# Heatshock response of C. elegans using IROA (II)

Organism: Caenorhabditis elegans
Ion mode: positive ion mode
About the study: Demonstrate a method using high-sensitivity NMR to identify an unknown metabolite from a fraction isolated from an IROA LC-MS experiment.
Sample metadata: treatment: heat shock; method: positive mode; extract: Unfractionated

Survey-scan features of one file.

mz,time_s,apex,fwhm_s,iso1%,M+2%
242.175,417,4.8e6,6,13,-
145.035,417,4.8e6,181,-,-
282.168,417,3.5e6,6,12,-
361.232,417,2.1e6,4,-,-
360.228,417,2.1e6,4,-,-
378.289,417,1.7e6,4,-,-
147.062,417,1.6e6,6,-,-
379.292,417,1.4e6,4,-,-
362.235,417,9.6e5,4,-,-
225.149,417,6.1e5,10,-,-
246.134,418,8.0e5,7,-,-
229.107,418,6.7e5,7,-,-
197.117,419,2.6e6,21,17,-
266.173,419,1.7e6,6,-,-
260.186,419,1.6e6,4,-,-
137.096,419,1.4e6,23,-,-
226.180,419,1.1e6,4,-,-
209.201,420,1.5e6,8,-,-
213.091,421,7.4e6,5,-,-
506.179,421,6.0e6,6,-,-
202.180,421,3.5e6,3,-,-
505.175,421,3.2e6,3,-,-
504.172,421,1.5e6,3,-,-
183.102,421,1.5e6,6,-,-
224.162,421,1.1e6,5,-,-
514.114,421,6.2e5,5,-,-
258.170,421,5.6e5,11,-,-
155.994,421,5.3e5,223,-,-
268.211,422,1.1e6,5,-,-
312.196,422,8.8e5,6,-,-
145.116,424,1.5e6,4,-,-
251.185,424,1.4e6,4,-,-
211.169,425,7.2e6,4,15,-
160.568,425,5.2e6,4,-,-
251.162,425,4.7e6,4,-,-
140.055,425,3.5e6,5,-,-
193.159,425,1.9e6,4,-,-
178.108,425,1.4e6,4,-,-
200.165,425,9.9e5,4,-,-
144.110,425,9.8e5,4,-,-
142.097,425,6.6e5,4,-,-
99.014,425,5.6e5,51,-,-
130.123,425,5.6e5,7,-,-
141.091,426,8.8e6,4,8,-
143.063,426,2.3e6,6,-,-
161.096,426,1.2e6,6,-,-
99.081,426,1.0e6,21,-,-
211.097,427,6.3e6,4,13,-
175.089,427,3.5e6,4,-,-
168.066,427,3.1e6,4,-,-
136.039,427,2.6e6,6,-,-
105.034,427,2.0e6,4,-,-
169.069,427,1.3e6,4,-,-
166.052,427,1.2e6,4,-,-
137.043,427,1.1e6,6,-,-
142.060,427,1.0e6,6,-,-
118.065,427,5.7e5,6,-,-
157.122,428,4.7e6,4,13,-
139.112,428,4.6e6,5,9,-
500.115,428,2.6e6,4,48,-
499.111,428,2.3e6,4,-,-
518.175,428,2.2e6,4,-,-
517.172,428,1.6e6,4,-,-
519.179,428,1.4e6,4,-,-
243.207,428,9.7e5,4,-,-
516.169,428,9.4e5,4,-,-
479.173,429,5.4e6,6,-,-
462.116,429,4.2e6,6,-,-
478.170,429,4.0e6,6,-,-
145.079,429,3.8e6,6,-,-
463.119,429,3.8e6,6,44,-
480.177,429,3.8e6,6,-,-
127.068,429,3.7e6,7,-,-
120.044,429,2.9e6,7,-,-
138.055,429,2.9e6,7,-,-
477.167,429,2.3e6,6,-,-
144.075,429,1.7e6,6,-,-
126.065,429,1.5e6,7,-,-
476.163,429,1.2e6,6,-,-
227.091,429,1.2e6,4,-,-
121.048,429,1.1e6,7,-,-
238.128,429,1.1e6,6,-,-
231.143,429,1.1e6,4,-,-
139.058,429,1.0e6,7,-,-
237.125,429,1.0e6,6,-,-
325.068,429,9.1e5,4,-,-
336.105,429,9.1e5,4,-,-
127.039,429,8.8e5,6,-,-
381.197,429,7.6e5,6,-,-
335.102,429,7.5e5,6,-,-
364.139,429,7.2e5,7,-,-
228.095,429,7.0e5,6,-,-
475.160,429,7.0e5,4,-,-
133.059,429,6.7e5,6,-,-
88.066,429,6.5e5,7,-,-
380.193,429,6.2e5,7,-,-
365.143,429,6.0e5,7,-,-
236.122,429,5.7e5,6,-,-
220.118,429,5.6e5,4,-,-
109.101,430,2.1e6,6,-,-
155.107,431,4.6e6,6,10,-
147.062,431,1.6e6,11,-,-
167.576,431,1.3e6,11,-,-
151.112,431,1.1e6,7,-,-
173.117,431,5.3e5,9,-,-
268.063,432,9.1e5,10,-,-
252.091,432,5.9e5,11,-,-
199.130,434,3.8e6,6,-,-
177.149,434,3.4e6,6,-,-
213.149,434,2.9e6,6,12,-
195.138,434,2.0e6,7,11,-
215.128,434,1.0e6,5,-,-
253.141,434,8.6e5,9,-,-
237.110,434,8.2e5,5,-,-
163.133,434,6.5e5,7,-,-
149.023,435,3.5e6,4,-,-
216.160,435,1.1e6,4,-,-
191.128,435,8.2e5,4,-,-
177.055,435,7.5e5,4,-,-
101.060,435,6.7e5,11,-,-
101.096,435,6.6e5,4,-,-
90.008,435,5.6e5,11,-,-
266.173,436,3.5e6,4,-,-
244.191,436,3.0e6,4,-,-
239.128,436,6.6e5,6,-,-
214.144,437,6.5e5,4,-,-
162.068,439,1.9e6,4,-,-
299.162,440,8.9e5,4,-,-
163.075,440,6.1e5,8,-,-
209.154,441,8.6e5,12,-,-
481.189,442,1.7e6,4,-,-
480.186,442,1.3e6,4,-,-
482.192,442,1.3e6,4,-,-
464.132,442,1.2e6,4,-,-
465.136,442,1.1e6,4,40,-
479.183,442,6.3e5,4,-,-
255.159,442,6.1e5,7,-,-
295.152,442,6.0e5,7,-,-
208.135,444,8.4e6,4,-,-
89.507,444,8.2e6,38,-,-
204.121,444,6.3e6,4,-,-
209.138,444,6.2e6,4,-,-
215.158,444,6.0e6,4,-,-
214.155,444,4.2e6,4,-,-
207.131,444,2.4e6,4,-,-
232.990,444,1.9e6,4,-,-
234.987,444,1.1e6,4,-,-
90.507,444,7.3e5,113,-,-
227.164,445,8.6e5,17,-,-
138.995,445,7.1e5,168,-,-
178.991,445,5.8e5,296,-,-
412.165,446,8.1e6,4,-,-
413.168,446,7.0e6,4,43,-
428.219,446,4.8e6,4,-,-
429.222,446,3.7e6,4,-,-
213.091,446,3.2e6,4,-,-
427.216,446,3.1e6,4,-,-
426.212,446,1.8e6,4,-,-
425.209,446,1.1e6,4,-,-
81.521,447,7.8e6,10,-,-
125.096,447,1.2e6,9,-,-
242.175,448,6.6e6,4,14,-
264.157,448,5.6e6,4,-,-
199.133,448,5.1e6,4,-,-
216.159,448,2.1e6,4,-,-
181.122,448,2.1e6,6,-,-
221.115,448,1.9e6,4,-,-
244.191,448,1.5e6,6,-,-
193.504,448,7.1e5,149,-,-
287.233,448,6.3e5,4,-,-
138.091,449,1.5e6,4,-,-
153.127,449,9.6e5,9,-,-
280.188,450,1.7e6,16,14,-
243.102,450,9.9e5,4,-,-
296.183,451,6.2e6,6,15,-
152.995,451,7.7e5,245,-,-
209.117,451,5.5e5,33,-,-
222.146,452,6.7e6,9,11,-
139.112,452,2.9e6,4,-,-
157.122,452,2.6e6,4,-,-
131.137,452,2.3e6,4,-,-
158.126,452,2.1e6,4,-,-
384.296,452,1.0e6,7,-,-
201.149,452,7.5e5,9,-,-
175.591,452,7.2e5,3,-,-
239.164,452,6.5e5,9,-,-
389.251,452,6.3e5,7,-,-
156.991,452,6.1e5,295,-,-
245.222,452,5.8e5,10,-,-
147.062,454,4.1e6,4,-,-
167.576,454,3.9e6,6,-,-
183.138,454,1.8e6,10,-,-
268.063,454,1.6e6,3,-,-
141.127,454,1.1e6,9,-,-
247.166,454,1.1e6,4,-,-
156.113,454,1.0e6,4,-,-
274.201,454,1.0e6,4,-,-
129.124,454,7.1e5,4,-,-
172.141,454,5.3e5,4,-,-
187.133,455,3.8e6,4,-,-
154.070,455,2.4e6,4,-,-
282.079,455,1.6e6,3,-,-
173.117,455,1.6e6,7,-,-
174.583,455,1.0e6,3,-,-
607.308,455,9.3e5,4,-,-
606.305,455,6.5e5,4,-,-
608.311,455,6.1e5,4,-,-
258.170,455,6.0e5,4,-,-
293.196,455,5.3e5,8,-,-
82.022,457,6.2e5,234,-,-
127.068,458,8.2e6,4,-,-
89.507,458,7.8e6,7,-,-
145.078,458,6.0e6,4,-,-
419.145,458,5.9e6,4,-,-
138.055,458,5.7e6,6,-,-
420.148,458,5.5e6,4,-,-
282.097,458,3.9e6,4,-,-
438.209,458,3.5e6,4,-,-
121.048,458,3.4e6,4,-,-
126.065,458,3.3e6,4,-,-
421.152,458,3.0e6,4,-,-
437.205,458,2.7e6,4,-,-
283.101,458,2.6e6,4,-,-
144.075,458,2.3e6,4,-,-
130.533,458,2.3e6,143,-,-
439.212,458,2.2e6,4,-,-
139.058,458,2.1e6,4,-,-
436.202,458,1.8e6,4,-,-
295.141,458,1.8e6,4,-,-
275.139,458,1.7e6,4,-,-
294.137,458,1.7e6,4,-,-
420.185,458,1.7e6,4,-,-
293.134,458,1.3e6,4,-,-
276.142,458,1.1e6,4,-,-
295.165,458,1.1e6,4,-,-
435.199,458,8.7e5,4,-,-
288.182,458,6.9e5,4,-,-
90.008,458,5.3e5,10,-,-
382.150,459,6.3e6,4,-,-
399.207,459,5.9e6,4,-,-
383.153,459,5.8e6,4,-,-
110.522,459,4.6e6,112,-,-
398.203,459,4.1e6,4,-,-
400.210,459,4.1e6,4,-,-
245.102,459,3.7e6,4,-,-
384.156,459,2.9e6,4,-,-
397.200,459,2.7e6,4,-,-
136.022,459,2.6e6,8,-,-
404.132,459,2.4e6,4,-,-
256.139,459,2.4e6,4,-,-
255.135,459,2.4e6,4,-,-
405.135,459,2.3e6,4,-,-
421.189,459,2.1e6,4,-,-
246.105,459,2.1e6,4,-,-
422.192,459,1.6e6,4,-,-
227.091,459,1.5e6,4,-,-
396.197,459,1.4e6,4,-,-
365.142,459,1.4e6,4,-,-
254.132,459,1.4e6,4,-,-
188.165,459,1.4e6,4,-,-
364.139,459,1.3e6,4,-,-
406.138,459,1.1e6,4,-,-
381.196,459,1.0e6,4,-,-
253.129,459,8.8e5,4,-,-
380.193,459,8.2e5,4,-,-
107.049,459,6.6e5,9,-,-
99.014,459,6.1e5,56,-,-
198.185,460,4.0e6,4,-,-
280.227,460,2.6e6,3,-,-
199.169,460,2.1e6,4,-,-
181.159,460,2.1e6,4,-,-
224.012,460,1.4e6,140,-,-
219.174,461,7.3e6,5,17,-
139.018,461,3.5e6,235,-,-
208.039,461,2.7e6,143,7,-
195.994,461,2.5e6,235,-,-
243.108,461,1.5e6,4,-,-
180.990,461,1.4e6,165,-,-
151.035,461,1.1e6,142,-,-
181.988,461,1.0e6,185,-,-
137.060,461,6.5e5,11,-,-
211.169,462,1.4e6,10,-,-
133.101,462,1.0e6,20,-,-
227.128,462,9.9e5,6,-,-
169.086,462,9.8e5,7,-,-
249.110,462,7.4e5,6,-,-
183.138,464,2.4e6,6,-,-
214.180,464,2.3e6,8,-,-
201.149,464,1.5e6,8,-,-
184.141,464,1.1e6,6,-,-
213.091,464,9.4e5,5,-,-
165.128,464,7.5e5,6,-,-
288.154,465,3.0e6,3,-,-
274.107,465,2.9e6,3,-,-
289.158,465,2.4e6,3,-,-
123.117,465,2.3e6,6,15,-
275.111,465,2.2e6,3,-,-
151.112,465,1.9e6,20,11,-
154.070,465,7.0e5,6,-,-
139.112,466,6.3e6,6,-,-
159.578,466,3.1e6,5,-,-
121.101,466,9.6e5,8,-,-
111.117,466,5.5e5,5,-,-
121.065,466,5.3e5,12,-,-
213.149,467,1.4e6,11,-,-
480.125,467,7.5e5,3,-,-
123.080,468,3.8e6,16,6,-
236.162,468,1.2e6,8,-,-
258.170,468,8.0e5,7,-,-
253.143,468,6.0e5,6,-,-
171.138,469,3.5e6,7,-,-
153.127,469,2.8e6,6,-,-
195.115,469,2.6e6,4,-,-
198.149,469,7.3e5,6,-,-
81.521,470,7.5e6,9,-,-
212.165,470,1.4e6,5,-,-
331.217,470,1.1e6,4,-,-
228.160,470,6.3e5,9,-,-
115.087,471,2.6e6,4,-,-
333.254,471,1.6e6,4,-,-
194.118,471,9.9e5,5,-,-
190.152,472,2.2e6,3,-,-
172.141,472,1.9e6,5,-,-
145.079,472,1.7e6,5,-,-
401.223,472,1.5e6,5,-,-
199.182,472,1.5e6,4,-,-
352.221,474,8.8e6,5,-,-
334.222,474,8.7e6,5,-,-
353.225,474,8.6e6,5,-,-
351.218,474,6.8e6,5,-,-
335.226,474,6.5e6,4,36,-
193.153,474,5.5e6,4,-,-
354.228,474,5.4e6,5,-,-
155.107,474,5.0e6,7,-,-
347.266,474,4.9e6,7,-,-
348.269,474,4.9e6,7,-,-
114.118,474,4.7e6,4,-,-
317.196,474,4.6e6,3,-,-
137.096,474,4.5e6,5,-,-
175.143,474,4.5e6,3,-,-
346.263,474,3.6e6,3,-,-
318.199,474,3.3e6,3,-,-
111.108,474,3.0e6,4,-,-
198.588,474,3.0e6,4,-,-
349.273,474,3.0e6,4,-,-
258.206,474,2.8e6,4,-,-
146.126,474,2.6e6,3,-,-
331.243,474,2.5e6,3,-,-
345.259,474,2.3e6,3,-,-
145.123,474,2.2e6,4,-,-
141.127,474,1.9e6,5,-,-
280.188,474,1.8e6,4,-,-
138.100,474,1.8e6,4,-,-
192.150,474,1.7e6,4,-,-
164.137,474,1.6e6,3,-,-
144.120,474,1.5e6,3,-,-
163.134,474,1.5e6,4,-,-
384.165,474,1.5e6,4,-,-
205.110,474,1.4e6,4,-,-
385.169,474,1.3e6,4,-,-
95.086,474,1.3e6,5,-,-
102.109,474,1.2e6,7,-,-
156.110,474,1.2e6,5,-,-
400.219,474,1.1e6,5,-,-
219.603,474,1.1e6,4,-,-
402.226,474,1.1e6,5,-,-
386.172,474,5.8e5,4,-,-
350.215,475,4.5e6,5,-,-
349.211,475,2.3e6,5,-,-
199.090,475,2.3e6,4,-,-
362.254,475,1.3e6,4,-,-
348.208,475,1.3e6,4,-,-
355.152,475,1.1e6,4,-,-
363.257,475,1.1e6,4,-,-
356.155,475,7.8e5,4,-,-
376.301,475,7.1e5,4,-,-
89.507,476,8.2e6,9,-,-
173.030,476,2.9e6,189,-,-
183.102,477,2.4e6,6,-,-
229.143,477,1.5e6,6,-,-
263.125,477,1.3e6,4,-,-
251.125,477,9.5e5,6,-,-
183.989,478,1.8e6,9,-,-
169.075,478,1.3e6,4,-,-
171.138,479,3.5e6,6,-,-
111.080,479,2.8e6,4,-,-
185.117,479,2.2e6,22,11,-
167.107,479,2.1e6,7,-,-
207.099,479,9.6e5,3,-,-
153.127,480,3.0e6,6,12,-
185.154,480,9.3e5,7,-,-
135.117,480,7.4e5,6,-,-
334.238,481,3.0e6,3,-,-
223.169,481,1.5e6,6,-,-
205.159,481,6.1e5,6,-,-
88.509,481,5.5e5,163,-,-
81.521,482,8.3e6,11,-,-
110.522,482,4.8e6,18,-,-
144.138,482,2.5e6,5,-,-
211.133,482,2.2e6,6,-,-
